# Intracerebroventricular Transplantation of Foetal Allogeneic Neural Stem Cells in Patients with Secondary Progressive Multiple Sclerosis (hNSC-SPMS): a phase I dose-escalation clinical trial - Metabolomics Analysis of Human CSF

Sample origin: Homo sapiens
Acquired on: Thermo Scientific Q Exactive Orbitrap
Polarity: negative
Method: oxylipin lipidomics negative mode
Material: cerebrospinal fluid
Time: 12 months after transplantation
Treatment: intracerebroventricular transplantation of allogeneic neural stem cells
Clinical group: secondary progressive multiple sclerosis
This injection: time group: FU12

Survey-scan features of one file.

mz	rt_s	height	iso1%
150.0662	208	1.1e5	-
199.1332	208	8.9e4	-
498.0931	208	7.8e4	-
302.9846	208	7.3e4	-
166.0862	208	5.3e4	-
355.9868	208	5.0e4	-
144.9222	208	3.4e4	-
145.0607	208	3.2e4	-
183.1131	208	3.0e4	-
744.1405	208	2.8e4	-
148.9790	208	2.8e4	-
159.8928	208	6.9e4	-
134.8934	208	6.3e4	-
171.0190	208	3.8e4	-
133.0395	208	3.7e4	-
363.9249	208	3.6e4	-
279.9079	208	3.5e4	-
199.0971	208	3.5e4	-
132.0554	208	3.3e4	-
164.9561	208	2.9e4	-
154.9950	208	2.5e4	-
183.8970	208	2.1e4	-
243.1601	209	1.9e5	-
729.1785	209	1.2e5	67
494.1094	209	7.8e4	-
151.0501	209	4.8e4	-
134.0348	209	4.5e4	-
215.0534	209	4.4e4	-
551.1475	209	4.4e4	-
567.0883	209	4.1e4	-
647.1282	209	3.4e4	-
506.9807	209	3.1e4	-
168.0657	209	2.6e4	-
180.9227	209	2.5e4	-
142.0498	209	2.2e4	-
285.1262	209	1.2e5	21
303.9886	209	9.9e4	-
346.0539	209	8.1e4	-
201.0375	209	6.7e4	-
571.1112	209	5.4e4	-
658.1578	209	4.6e4	-
199.9404	209	4.3e4	-
500.0901	209	3.6e4	-
102.9316	209	2.6e4	-
190.0105	209	2.6e4	-
139.9068	209	2.0e4	-
162.8925	209	1.2e5	-
118.9254	209	5.1e4	-
125.0707	209	4.3e4	-
132.8666	209	4.1e4	-
111.0073	209	3.5e4	-
169.0860	209	2.8e4	-
261.9416	209	2.5e4	-
357.0138	210	9.5e4	-
283.1918	210	4.6e4	-
124.0503	210	3.3e4	-
231.9314	210	2.6e4	-
273.0979	210	2.4e4	-
328.9037	210	2.2e4	-
497.0927	210	1.6e5	-
146.9819	210	6.8e4	-
190.9276	210	2.9e4	-
145.9296	210	2.6e4	-
671.1002	210	2.4e4	-
453.2050	210	2.3e4	-
222.3171	210	2.3e4	-
210.9497	210	2.1e4	-
223.3729	210	2.9e5	-
161.0121	210	2.8e4	-
136.8931	210	2.8e4	-
182.9206	210	2.3e4	-
373.0450	211	2.7e5	27
117.9273	211	2.2e5	-
187.1331	211	9.5e4	-
193.9257	211	8.0e4	-
160.8917	211	7.4e4	-
173.0295	211	3.0e4	-
130.9824	211	2.8e4	-
150.0548	211	2.2e4	-
270.2073	211	8.2e4	-
178.9769	211	5.3e4	-
215.0090	211	4.2e4	-
144.0443	211	3.7e4	-
318.2647	211	3.5e4	-
102.9320	211	2.3e4	-
137.0232	211	2.1e4	-
114.0740	211	2.1e4	-
199.0218	211	2.0e4	-
239.4490	211	7.8e4	-
180.9724	211	7.4e4	-
148.9176	211	3.3e4	-
141.0545	211	2.4e4	-
445.2961	211	2.4e4	-
183.0766	211	2.3e4	-
255.1218	211	2.2e4	-
127.0385	212	2.5e4	-
443.2802	212	4.7e4	-
158.0812	212	2.4e4	-
118.9252	212	5.9e4	-
261.9139	212	2.3e4	-
153.0910	212	2.0e4	-
146.9222	213	7.4e4	-
239.9030	213	2.3e4	-
499.0897	213	9.0e4	-
164.8944	213	4.9e4	-
161.8931	213	4.3e4	-
255.1602	213	3.8e4	-
153.0659	213	2.7e4	-
625.3593	213	2.4e4	-
377.0214	213	2.2e4	-
249.9780	213	1.3e5	-
552.1489	213	2.0e4	-
118.9255	214	5.2e4	-
235.9257	214	3.6e4	-
491.1923	214	3.2e4	-
152.9774	214	3.0e4	-
245.9466	214	2.4e4	-
197.0926	214	2.4e4	-
127.0384	214	3.2e4	-
358.0138	214	2.3e4	-
459.2026	214	1.7e5	26
211.1331	214	4.9e4	-
222.9359	214	3.5e4	-
103.9188	214	2.9e4	-
431.2647	214	2.8e4	-
289.9367	215	1.2e5	-
191.1071	215	4.8e4	-
216.1235	215	3.4e4	-
309.1703	215	2.7e4	-
235.9437	215	3.4e4	-
129.0180	215	2.4e4	-
732.1772	215	2.4e4	-
227.0039	215	3.0e5	-
515.1215	215	1.7e5	19
505.0926	215	4.3e4	-
645.1305	215	3.5e4	66
417.9807	215	2.6e4	-
405.0898	215	2.5e4	-
160.9977	215	2.4e4	-
209.1287	215	2.2e4	-
351.0343	216	1.6e5	25
146.9223	216	6.5e4	-
162.0186	216	4.1e4	-
292.9949	216	3.7e4	-
136.8934	216	3.2e4	-
583.1096	216	2.4e4	-
208.9758	216	2.2e4	-
357.9241	216	2.1e4	-
102.9314	216	2.1e4	-
387.2539	216	2.8e4	-
315.0579	216	1.1e5	-
361.0634	216	4.1e4	-
243.0176	216	2.7e4	-
316.0575	216	2.2e4	-
222.6784	217	1.6e5	-
601.3230	217	7.8e4	34
112.9979	217	2.2e4	-
223.3754	217	2.4e5	-
221.0817	217	2.4e5	14
239.4451	217	1.1e5	-
325.2495	217	6.9e4	-
225.3772	217	2.6e4	-
174.0010	217	2.2e4	-
222.6831	218	1.3e5	-
238.6769	218	6.0e4	-
289.0691	218	3.0e4	-
127.0386	218	2.8e4	-
567.3175	218	6.9e4	35
419.0509	218	5.5e4	-
118.9255	218	4.9e4	-
427.0321	218	3.6e4	-
533.2393	218	3.3e4	-
513.2833	218	4.3e4	-
441.0326	218	2.1e4	-
127.0385	219	2.8e4	-
150.0118	219	5.7e4	-
150.9877	219	4.7e4	-
449.1506	219	3.0e4	-
167.0192	219	1.9e5	-
150.0080	219	1.7e5	-
187.0968	219	1.3e5	-
151.0053	219	1.2e5	-
241.1807	219	6.5e4	-
286.0644	219	6.4e4	-
287.0619	219	4.5e4	-
251.1289	219	3.6e4	-
326.0171	219	3.5e4	-
505.2078	219	2.2e4	-
243.1239	219	2.1e4	-
239.1284	220	2.0e5	15
225.1126	220	5.8e4	-
226.9867	220	4.5e4	-
324.0200	220	4.2e4	-
165.0659	220	2.9e4	-
193.0862	220	2.1e4	-
195.1383	220	3.0e5	15
583.2563	220	5.6e4	-
307.1166	220	4.0e4	-
158.0812	220	2.3e4	-
401.2541	220	2.6e4	-
